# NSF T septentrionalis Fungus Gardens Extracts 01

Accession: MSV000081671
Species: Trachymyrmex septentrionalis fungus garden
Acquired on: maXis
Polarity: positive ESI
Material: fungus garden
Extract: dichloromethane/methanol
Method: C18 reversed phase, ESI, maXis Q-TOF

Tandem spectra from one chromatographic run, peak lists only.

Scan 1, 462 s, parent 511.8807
264.2499 (33), 305.2005 (38), 313.1925 (50), 331.2117 (100), 371.2204 (87), 389.2536 (83), 407.3125 (38), 418.2326 (40), 429.9893 (37), 445.2697 (68), 447.2874 (62), 503.3152 (43), 505.3352 (62), 509.2754 (39)

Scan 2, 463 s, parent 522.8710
191.1810 (28), 291.2383 (21), 313.1990 (65), 317.1791 (23), 331.2109 (38), 339.2092 (37), 372.2441 (25), 389.2510 (65), 407.0486 (21), 445.2711 (27), 447.2866 (83), 448.2956 (23), 503.3524 (27), 505.3272 (100)

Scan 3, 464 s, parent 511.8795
249.1820 (18), 293.1894 (19), 331.2087 (22), 334.2083 (19), 371.2181 (25), 389.2479 (100), 390.2596 (21), 391.2639 (26), 430.2884 (28), 445.2858 (25), 447.2940 (81), 503.3105 (21), 505.3286 (87), 509.2713 (40)

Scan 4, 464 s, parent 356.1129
175.1090 (9), 179.9913 (12), 189.1274 (10), 207.0818 (12), 266.0636 (26), 267.0676 (19), 300.0470 (39), 301.0578 (9), 301.0774 (8), 309.1161 (8), 322.1242 (17), 323.1321 (11), 341.2107 (9), 356.1103 (100)

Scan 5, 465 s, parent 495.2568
199.9610 (9), 288.8718 (9), 317.1576 (29), 334.1479 (10), 366.1439 (100), 367.1516 (37), 377.1994 (16), 382.1268 (18), 383.1296 (46), 385.1467 (12), 394.2870 (11), 400.1620 (10), 441.2118 (10), 495.2574 (61)

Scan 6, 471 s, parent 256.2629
172.1679 (6), 173.1416 (13), 185.1275 (7), 199.1455 (6), 201.1582 (13), 215.1389 (7), 226.1361 (6), 256.2613 (100)

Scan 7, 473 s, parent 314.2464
188.1086 (24), 190.1177 (18), 191.9242 (3), 213.1718 (10), 214.1752 (10), 235.2094 (9), 244.1677 (8), 258.1919 (10), 266.1218 (9), 295.1387 (5), 312.2691 (6), 314.2477 (100)

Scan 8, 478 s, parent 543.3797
285.9783 (14), 313.1994 (20), 331.2073 (25), 349.2688 (15), 367.2630 (19), 371.2389 (26), 389.2524 (44), 390.2554 (20), 445.2724 (24), 447.2944 (100), 448.2957 (45), 449.3009 (13), 503.3112 (25), 505.3315 (71)

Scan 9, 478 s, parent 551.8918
233.1775 (26), 255.1570 (16), 283.2657 (17), 311.2940 (17), 314.2027 (18), 362.1881 (25), 371.2477 (33), 389.2465 (70), 390.2722 (21), 445.2702 (20), 447.2955 (100), 487.3324 (24), 505.3331 (58), 506.3410 (39)

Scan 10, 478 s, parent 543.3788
233.1680 (37), 283.2701 (25), 313.1982 (26), 331.2109 (23), 332.1478 (18), 367.2644 (19), 377.3350 (14), 388.2402 (20), 389.2509 (93), 447.2899 (100), 448.2957 (32), 487.3282 (23), 505.3275 (43), 506.3314 (24)

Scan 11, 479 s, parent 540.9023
204.1496 (12), 233.1785 (14), 253.0686 (10), 255.1600 (17), 313.1980 (28), 331.2072 (21), 367.2795 (17), 389.2542 (42), 390.2571 (33), 445.2675 (13), 447.2916 (100), 503.0759 (11), 505.3315 (45), 506.3445 (21)

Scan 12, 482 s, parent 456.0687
179.9950 (26), 181.0004 (39), 182.0086 (25), 207.0070 (100), 212.1203 (24), 244.2269 (26), 245.1524 (62), 255.0937 (52), 256.1011 (27), 272.0580 (39), 289.0881 (64), 290.0901 (26), 297.2193 (27), 315.2333 (73)

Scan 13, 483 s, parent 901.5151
211.1322 (31), 217.1062 (46), 255.1532 (53), 339.1749 (30), 401.2183 (100), 402.2267 (37), 439.2682 (43), 445.2434 (58), 481.2916 (55), 483.2878 (40), 629.3516 (46), 673.3756 (33), 847.4371 (53), 901.5159 (57)

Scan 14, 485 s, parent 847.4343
211.1305 (2), 226.1361 (2), 252.0777 (3), 319.2264 (2), 353.1361 (2), 357.0401 (3), 385.2581 (2), 433.1965 (2), 481.2920 (4), 482.2832 (3), 575.5096 (2), 589.5233 (4), 816.4051 (2), 847.4348 (100)

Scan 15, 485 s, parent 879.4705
283.0189 (2), 451.3163 (35), 452.3196 (8), 453.2895 (2), 469.3315 (2), 470.3292 (3), 503.3430 (1), 562.2597 (2), 603.5385 (1), 668.3931 (2), 821.4633 (2), 844.1964 (2), 859.4937 (2), 879.4699 (100)

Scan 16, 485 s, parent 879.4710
449.3054 (5), 451.2553 (2), 451.3183 (100), 452.3206 (26), 453.3180 (6), 454.3302 (2), 469.3223 (6), 879.4715 (73)

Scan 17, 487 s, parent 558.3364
223.1186 (8), 225.1267 (8), 239.1431 (100), 240.1463 (10), 254.0016 (7), 263.2364 (18), 293.2474 (13), 307.2673 (19), 338.9865 (7), 343.2052 (57), 344.2103 (8), 405.3781 (7), 525.4655 (10), 543.4730 (7)

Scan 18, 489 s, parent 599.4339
206.1957 (2), 210.1937 (3), 245.1135 (2), 303.2178 (3), 319.1956 (24), 320.2053 (11), 321.2241 (5), 337.2061 (100), 338.2086 (21), 355.2184 (18), 356.2223 (9), 371.3082 (3), 419.2533 (3), 597.3464 (5)

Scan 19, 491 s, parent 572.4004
311.3004 (14), 331.2125 (58), 368.3474 (27), 369.3563 (54), 371.2340 (15), 389.2524 (26), 447.2933 (100), 448.2950 (17), 503.3167 (18), 505.3275 (55), 563.3656 (23), 569.3738 (14), 569.4651 (38), 570.4642 (15)

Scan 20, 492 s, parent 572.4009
266.1383 (28), 312.3078 (26), 331.2061 (100), 367.2649 (29), 369.3554 (58), 389.2506 (84), 390.2546 (45), 447.2953 (90), 448.2931 (27), 503.3197 (25), 505.3346 (58), 506.3364 (57), 563.3716 (58), 564.3746 (34)

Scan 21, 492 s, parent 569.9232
233.1818 (13), 311.2909 (18), 312.2983 (7), 331.2152 (7), 368.3514 (100), 369.3552 (42), 370.3592 (11), 389.2498 (28), 447.2940 (32), 505.3392 (10), 537.6387 (5), 563.3746 (17), 564.3849 (6), 567.3890 (7)

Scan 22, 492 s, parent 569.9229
233.1738 (14), 311.2935 (13), 313.2049 (12), 331.2106 (10), 368.3517 (100), 369.3537 (45), 370.3486 (9), 371.2475 (14), 389.2509 (20), 447.2929 (41), 503.3206 (9), 505.3387 (31), 563.3847 (12), 567.3813 (8)

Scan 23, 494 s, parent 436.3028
189.0302 (11), 203.1397 (12), 212.0503 (19), 257.2272 (17), 278.1663 (11), 283.2442 (11), 319.2015 (12), 322.1650 (15), 324.1753 (51), 353.8647 (9), 357.1729 (13), 379.2054 (9), 416.2201 (14), 436.2969 (100)

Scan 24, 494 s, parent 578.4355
192.1028 (14), 291.2166 (11), 293.1729 (17), 297.1459 (11), 313.1931 (32), 331.2100 (18), 371.2415 (14), 389.2493 (30), 422.7699 (13), 447.2892 (33), 505.3326 (100), 515.2795 (14), 544.3119 (14), 563.3735 (35)

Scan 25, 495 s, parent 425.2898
172.0986 (12), 197.1310 (15), 201.0931 (12), 227.1761 (11), 249.2370 (12), 255.1835 (13), 262.0087 (19), 273.0831 (12), 294.1579 (14), 301.2410 (12), 303.2408 (13), 344.0923 (16), 423.3041 (14), 425.2857 (100)

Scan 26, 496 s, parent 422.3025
181.1161 (10), 184.0703 (13), 187.1470 (14), 191.1782 (12), 220.1318 (11), 273.1822 (18), 284.1088 (16), 337.1919 (12), 359.8706 (15), 360.0798 (11), 361.1114 (12), 404.2874 (15), 406.6896 (13), 422.3039 (100)

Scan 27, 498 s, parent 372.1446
187.1494 (7), 225.1540 (5), 233.1511 (5), 244.1948 (5), 260.0256 (18), 261.0204 (12), 262.0200 (9), 268.2695 (5), 283.2595 (5), 287.1893 (6), 316.0820 (100), 317.0839 (47), 318.0965 (6), 372.1422 (28)

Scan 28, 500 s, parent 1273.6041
581.2437 (18), 582.2440 (5), 637.3049 (100), 638.3094 (45), 639.3086 (8), 659.2858 (4), 717.2418 (2)

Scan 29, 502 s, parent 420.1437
190.1463 (16), 197.0947 (17), 237.1659 (14), 253.1539 (22), 260.0215 (43), 262.0223 (14), 283.1010 (13), 286.0372 (19), 316.0876 (28), 317.0855 (14), 355.2045 (14), 364.0806 (100), 366.0848 (13), 418.2882 (21)

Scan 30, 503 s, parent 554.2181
187.0684 (7), 191.1435 (100), 192.1432 (22), 237.1241 (10), 269.1538 (7), 283.1731 (12), 364.0794 (12), 387.2301 (36), 388.2323 (9), 404.1086 (18), 405.1107 (15), 450.1676 (9), 521.1887 (8), 554.2205 (32)
